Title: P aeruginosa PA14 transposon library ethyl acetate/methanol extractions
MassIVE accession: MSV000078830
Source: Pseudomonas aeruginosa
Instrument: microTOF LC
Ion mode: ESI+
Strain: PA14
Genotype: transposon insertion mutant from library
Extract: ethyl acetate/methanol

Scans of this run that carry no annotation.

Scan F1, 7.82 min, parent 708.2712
m/z  intensidade
667.2338  100
669.2308  44
668.2395  38
651.1918  27
333.0634  19
383.0811  14
653.2028  13
299.0233  12
670.2312  11
685.2422  10

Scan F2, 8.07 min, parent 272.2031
m/z  intensidade
272.2001  100
159.0711  35
270.1835  35
184.0719  31
185.0905  17
241.2385  12
168.0764  11
160.0678  11
172.0728  11
186.0600  9

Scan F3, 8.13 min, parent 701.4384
m/z  intensidade
701.4295  100
244.1518  22
226.0996  9
388.2596  8
107.0680  7
435.1892  7
456.2205  6
139.1107  6
418.2051  6
286.1936  6

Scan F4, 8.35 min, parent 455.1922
m/z  intensidade
455.1885  100
439.4435  11
220.2069  9
175.9603  8
270.1860  8
385.1761  7
453.4361  7

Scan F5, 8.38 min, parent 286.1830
m/z  intensidade
286.1859  100
175.0620  48
186.0569  26
159.0700  23
132.0463  20
146.0593  20
202.0833  18
200.1054  17
199.1059  13
147.0624  13

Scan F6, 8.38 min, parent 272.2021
m/z  intensidade
272.2030  100
270.1856  41
184.0730  29
185.0831  29
159.0669  20
186.0888  18
176.0697  9
227.1749  9
214.1198  8
169.0867  8
